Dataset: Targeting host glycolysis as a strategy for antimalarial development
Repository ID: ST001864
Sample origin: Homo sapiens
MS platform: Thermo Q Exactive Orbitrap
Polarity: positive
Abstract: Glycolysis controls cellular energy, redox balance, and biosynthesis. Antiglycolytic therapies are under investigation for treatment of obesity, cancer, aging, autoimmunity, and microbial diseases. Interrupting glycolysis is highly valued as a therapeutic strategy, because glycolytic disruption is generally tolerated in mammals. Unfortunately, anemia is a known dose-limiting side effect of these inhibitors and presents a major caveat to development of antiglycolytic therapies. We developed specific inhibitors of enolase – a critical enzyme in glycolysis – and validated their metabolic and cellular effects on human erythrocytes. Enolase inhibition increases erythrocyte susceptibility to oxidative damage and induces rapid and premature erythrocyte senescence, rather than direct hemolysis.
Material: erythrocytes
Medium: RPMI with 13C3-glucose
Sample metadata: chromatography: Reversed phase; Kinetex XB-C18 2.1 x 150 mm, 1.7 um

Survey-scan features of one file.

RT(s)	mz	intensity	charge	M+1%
42	157.974	9.7e4	-	-
42	177.957	9.2e4	-	-
42	303.058	7.3e4	-	-
42	152.128	7.0e4	-	-
42	142.961	6.9e4	-	-
42	111.092	6.9e4	-	-
42	142.959	6.7e4	-	-
42	259.894	6.6e4	-	-
42	201.123	6.6e4	-	-
42	96.962	6.4e4	-	-
42	99.092	6.3e4	-	-
42	148.097	5.9e4	-	-
42	131.123	5.9e4	-	-
42	232.980	5.6e4	-	-
42	158.118	5.5e4	-	-
42	178.058	5.2e4	-	-
43	195.949	2.4e5	-	-
43	213.941	8.0e4	-	-
44	112.018	2.6e5	-	-
44	117.960	2.1e5	-	-
44	98.962	1.7e5	-	-
44	293.855	9.1e4	-	-
44	236.957	8.3e4	-	-
45	171.102	8.9e4	-	-
45	307.083	7.5e4	-	-
46	172.977	3.1e5	-	-
46	140.996	2.2e5	-	-
46	201.008	1.9e5	-	-
46	195.968	1.1e5	-	-
46	136.105	8.7e4	-	-
46	122.020	7.9e4	-	-
46	158.003	7.8e4	-	-
46	217.003	7.1e4	-	-
46	157.086	5.9e4	-	-
46	392.288	5.7e4	-	-
46	207.159	5.0e4	-	-
46	111.522	5.9e4	-	-
46	144.966	5.6e4	-	-
47	122.547	1.3e5	-	-
47	145.069	5.7e4	-	-
48	133.975	1.7e5	-	-
49	210.933	1.6e5	-	-
49	227.983	1.1e5	-	-
49	112.956	7.3e4	-	-
50	141.983	2.7e5	-	-
50	156.991	1.9e5	-	-
50	126.956	1.7e5	-	-
50	108.518	1.1e5	-	-
50	120.024	1.0e5	-	-
50	111.985	9.0e4	-	-
50	158.986	8.3e4	-	-
50	112.967	1.3e5	-	-
50	146.982	8.9e4	-	-
50	99.014	5.6e4	-	-
51	275.889	8.5e4	-	-
51	108.081	5.7e4	-	-
51	175.108	4.5e4	-	-
52	303.884	1.8e5	-	-
52	236.939	1.2e5	-	-
52	217.957	9.4e4	-	-
52	190.988	6.0e4	-	-
52	189.128	5.9e4	-	-
52	238.928	1.6e5	-	-
52	258.887	1.5e5	-	-
52	204.967	1.5e5	-	-
52	202.988	1.4e5	-	-
52	159.962	1.2e5	-	-
52	172.953	1.1e5	-	-
52	215.912	8.8e4	-	-
52	175.112	7.0e4	-	-
52	174.977	6.7e4	-	-
52	209.190	6.4e4	-	-
52	171.113	6.0e4	-	-
52	259.895	5.9e4	-	-
52	188.979	5.9e4	-	-
53	79.025	2.4e5	-	-
53	159.965	1.5e5	-	-
53	179.972	9.7e4	-	-
53	131.107	6.7e4	-	-
53	163.148	6.5e4	-	-
53	131.113	6.2e4	-	-
53	149.961	5.3e4	-	-
54	232.980	5.8e4	-	-
56	98.014	9.6e4	-	-
57	140.962	1.8e5	-	-
57	158.972	1.1e5	-	-
57	88.005	7.9e4	-	-
59	136.001	1.5e5	-	-
59	159.017	1.5e5	-	-
59	103.051	1.0e5	-	-
60	98.551	3.3e5	-	-
60	137.012	3.2e5	-	-
60	141.007	2.9e5	-	-
60	207.986	2.6e5	-	-
60	91.046	2.4e5	-	-
60	101.532	2.4e5	-	-
60	203.007	2.4e5	-	-
60	184.970	2.3e5	-	-
60	92.026	2.3e5	-	-
60	186.061	2.3e5	-	-
60	91.028	2.0e5	-	-
60	85.029	1.9e5	-	-
60	97.512	1.9e5	-	-
60	120.981	1.9e5	-	-
60	198.209	1.8e5	-	-
60	124.025	1.7e5	-	-
60	175.045	1.7e5	-	-
60	115.012	1.7e5	-	-
60	171.044	1.6e5	-	-
60	214.005	1.6e5	-	-
60	209.934	1.4e5	-	-
60	109.020	1.3e5	-	-
60	143.004	1.3e5	-	-
60	172.181	1.2e5	-	-
60	96.535	1.2e5	-	-
60	234.181	1.1e5	-	-
60	116.002	9.9e4	-	-
60	74.034	3.3e5	-	-
60	255.939	3.3e5	-	-
60	114.988	3.1e5	-	-
60	161.030	3.1e5	-	-
60	160.046	3.1e5	-	-
60	71.532	2.9e5	-	-
60	159.014	2.9e5	-	-
60	182.963	2.8e5	-	-
60	172.046	2.7e5	-	-
60	149.030	2.6e5	-	-
60	165.051	2.3e5	-	-
60	177.025	2.2e5	-	-
60	170.066	2.2e5	-	-
60	102.116	2.1e5	-	-
60	89.546	2.1e5	-	-
60	231.971	2.1e5	-	-
60	234.961	2.1e5	-	-
60	134.996	2.0e5	-	-
60	268.948	2.0e5	-	-
60	257.977	2.0e5	-	-
60	158.012	1.9e5	-	-
60	285.155	1.8e5	-	-
60	293.971	1.7e5	-	-
60	125.012	1.6e5	-	-
60	162.974	1.4e5	-	-
60	184.961	1.3e5	-	-
60	147.025	1.3e5	-	-
60	186.634	1.2e5	-	-
60	132.051	1.2e5	-	-
60	193.083	8.6e4	-	-
61	157.170	2.4e5	-	-
61	309.975	1.9e5	-	-
61	95.546	1.6e5	-	-
61	183.062	1.5e5	-	-
62	159.149	1.5e5	-	-
62	334.911	3.3e5	1	33
62	70.066	3.0e5	-	-
62	201.072	2.9e5	-	-
62	123.595	2.5e5	-	-
62	114.559	1.7e5	-	-
62	250.950	1.6e5	-	-
62	291.976	1.5e5	-	-
62	270.957	1.1e5	-	-
63	386.925	1.9e5	-	-
63	223.054	1.6e5	-	-
63	486.861	1.4e5	-	-
63	284.934	1.1e5	-	-
63	199.131	1.0e5	-	-
63	112.896	1.0e5	-	-
63	177.996	1.0e5	-	-
63	122.072	9.7e4	-	-
64	340.932	3.3e5	-	-
64	245.079	3.2e5	-	-
64	220.930	3.1e5	-	-
64	644.830	3.1e5	-	-
64	560.868	2.4e5	-	-
64	237.146	2.4e5	-	-
64	408.919	2.4e5	-	-
64	402.899	2.4e5	-	-
64	213.146	1.9e5	-	-
64	470.886	1.8e5	-	-
64	628.856	1.6e5	-	-
64	538.874	1.5e5	-	-
64	554.848	1.4e5	-	-
64	187.073	1.4e5	-	-
64	206.955	1.3e5	-	-
64	106.027	1.2e5	-	-
64	215.125	1.2e5	-	-
64	780.805	1.2e5	-	-
64	578.840	1.0e5	-	-
64	152.947	9.2e4	-	-
64	660.803	3.1e5	-	-
64	540.803	2.5e5	-	-
64	728.791	2.4e5	-	-
64	744.765	2.4e5	-	-
64	374.877	2.0e5	-	-
64	238.903	1.9e5	-	-
64	390.851	1.8e5	-	-
64	129.052	1.7e5	-	-
64	796.778	1.6e5	-	-
64	712.817	1.6e5	-	-
64	812.752	1.5e5	-	-
64	594.814	1.4e5	-	-
64	135.003	1.2e5	-	-
64	185.115	1.2e5	-	-
64	510.852	1.2e5	-	-
64	476.907	1.1e5	-	-
64	880.740	1.0e5	-	-
65	676.778	2.7e5	-	-
65	404.828	1.3e5	-	-
65	188.052	1.3e5	-	-
66	608.790	3.1e5	-	-
66	692.752	2.0e5	-	-
66	122.920	1.8e5	-	-
66	336.844	1.8e5	-	-
66	624.765	1.6e5	-	-
66	828.726	1.4e5	-	-
66	474.813	1.4e5	-	-
66	678.775	1.3e5	-	-
66	556.778	1.3e5	-	-
66	542.801	1.2e5	-	-
66	183.074	9.5e4	-	-
66	582.862	2.7e5	-	-
66	229.120	1.7e5	-	-
66	169.095	1.7e5	-	-
66	650.850	1.6e5	-	-
66	600.835	1.3e5	-	-
66	167.079	1.3e5	-	-
66	298.187	1.2e5	-	-
66	79.991	1.1e5	-	-
66	201.089	1.1e5	-	-
66	245.115	1.0e5	-	-
67	223.025	2.9e5	-	-
67	344.984	2.8e5	-	-
67	362.926	2.7e5	-	-
67	430.914	2.2e5	-	-
67	329.010	2.0e5	-	-
67	150.977	1.7e5	-	-
67	360.957	1.6e5	-	-
67	171.053	1.5e5	-	-
67	756.726	1.4e5	-	-
67	430.818	1.3e5	-	-
67	262.895	1.1e5	-	-
67	498.901	9.2e4	-	-
67	289.141	8.1e4	-	-
67	748.692	3.1e5	-	-
67	610.719	3.0e5	-	-
67	294.843	2.9e5	-	-
67	734.812	2.7e5	-	-
67	166.951	2.7e5	-	-
67	680.705	2.5e5	-	-
67	684.796	2.4e5	-	-
67	532.847	2.3e5	-	-
67	176.936	2.2e5	-	-
67	832.652	2.1e5	-	-
67	178.059	2.0e5	-	-
67	762.667	1.9e5	-	-
67	284.137	1.9e5	-	-
67	498.805	1.8e5	-	-
67	722.732	1.7e5	-	-
67	138.032	1.7e5	-	-
67	752.785	1.6e5	-	-
67	886.759	1.6e5	-	-
67	749.737	1.5e5	-	-
67	582.767	1.4e5	-	-
67	294.939	1.3e5	-	-
67	666.729	1.2e5	-	-
67	672.765	9.8e4	-	-
68	153.100	2.7e5	-	-
68	249.052	2.5e5	-	-
68	255.063	1.8e5	-	-
68	303.045	1.7e5	-	-
68	194.033	1.3e5	-	-
69	253.120	3.0e5	-	-
69	369.249	2.7e5	-	-
69	176.116	2.3e5	-	-
69	429.240	1.6e5	-	-
69	275.046	3.0e5	-	-
69	272.191	2.4e5	-	-
69	158.092	2.2e5	-	-
69	137.070	2.1e5	-	-
70	99.091	2.0e5	-	-
71	163.075	3.0e5	-	-
71	173.129	3.0e5	-	-
71	87.092	2.4e5	-	-
73	522.328	2.5e5	-	-
76	169.018	2.4e5	-	-
76	242.061	2.3e5	-	-
76	269.126	2.7e5	-	-
76	233.079	2.4e5	-	-
77	420.064	2.4e5	-	-
77	228.538	2.2e5	-	-
77	201.549	2.2e5	-	-
77	149.955	1.4e5	-	-
77	176.989	2.4e5	-	-
77	241.110	2.2e5	-	-
77	454.273	1.9e5	-	-
79	317.115	2.2e5	-	-
79	159.499	2.3e5	-	-
79	158.017	2.3e5	-	-
79	372.143	2.2e5	-	-
79	232.961	2.1e5	-	-
79	310.113	2.0e5	-	-
80	248.088	2.1e5	-	-
81	355.067	1.5e5	-	-
82	221.006	2.1e5	-	-
82	65.002	2.0e5	-	-
82	295.026	1.8e5	-	-
82	344.885	1.3e5	-	-
82	267.978	2.3e5	-	-
82	263.955	2.0e5	-	-
83	239.958	1.3e5	-	-
84	176.951	1.3e5	-	-
84	178.005	1.3e5	-	-
84	323.945	2.0e5	-	-
84	218.957	1.9e5	-	-
84	279.903	1.8e5	-	-
85	263.934	1.9e5	-	-
85	149.943	1.6e5	-	-
85	340.872	1.4e5	-	-
85	217.105	1.3e5	-	-
86	203.452	3.1e5	-	-
86	153.495	1.6e5	-	-
86	313.027	1.4e5	-	-
87	243.973	2.9e5	-	-
87	328.999	2.8e5	-	-
87	135.928	1.2e5	-	-
87	327.883	3.2e5	-	-
87	172.977	3.1e5	-	-
87	208.981	3.1e5	-	-
87	160.031	1.4e5	-	-
87	184.940	1.1e5	-	-
88	152.947	2.8e5	-	-
88	214.971	1.2e5	-	-
89	259.959	1.9e5	-	-
89	259.940	1.6e5	-	-
89	173.079	1.5e5	-	-
89	274.975	1.5e5	-	-
89	138.501	1.1e5	-	-
90	70.066	1.5e5	-	-
90	292.959	1.3e5	-	-
91	157.046	2.4e5	-	-
92	134.979	1.2e5	-	-
92	191.954	8.8e4	-	-
93	176.510	1.0e5	-	-
93	351.940	9.3e4	-	-
94	340.872	1.4e5	-	-
94	107.951	1.0e5	-	-
94	241.991	1.0e5	-	-
94	275.915	1.0e5	-	-
95	204.000	3.0e5	-	-
95	127.494	2.4e5	-	-
95	301.141	1.2e5	-	-
95	233.078	9.2e4	-	-
96	152.074	2.7e5	-	-
97	78.998	3.3e5	-	-
97	221.948	3.1e5	-	-
97	219.973	3.0e5	-	-
97	237.960	2.7e5	-	-
97	157.083	1.9e5	-	-
97	118.006	1.3e5	-	-
97	143.997	1.3e5	-	-
98	155.082	8.1e4	-	-
98	191.954	7.8e4	-	-
99	172.977	2.9e5	-	-
99	147.044	2.5e5	-	-
99	350.101	2.4e5	-	-
99	163.940	2.4e5	-	-
99	141.091	1.3e5	-	-
99	182.942	1.1e5	-	-
99	79.502	3.0e5	-	-
99	199.988	2.2e5	-	-
99	126.494	2.1e5	-	-
99	278.080	2.0e5	-	-
99	177.949	9.9e4	-	-
100	424.052	2.9e5	-	-
100	160.116	6.1e4	-	-
101	134.979	1.8e5	-	-
101	364.011	1.7e5	-	-
101	191.978	1.1e5	-	-
102	77.022	3.3e5	-	-
102	361.002	3.1e5	-	-
102	245.059	2.8e5	-	-
102	653.122	2.1e5	-	-
102	324.412	1.8e5	-	-
102	362.010	1.2e5	-	-
102	248.148	8.9e4	-	-
102	419.315	8.0e4	-	-
102	546.190	2.2e5	-	-
102	122.060	2.1e5	-	-
103	451.034	2.5e5	-	-
103	340.081	2.3e5	-	-
103	129.066	2.2e5	-	-
104	211.962	2.8e5	-	-
104	174.992	2.3e5	-	-
104	166.946	2.0e5	-	-
104	205.987	1.9e5	-	-
104	236.992	1.7e5	-	-
104	207.967	1.6e5	-	-
104	222.112	1.6e5	-	-
104	187.985	1.1e5	-	-
104	285.014	8.8e4	-	-
104	275.008	8.8e4	-	-
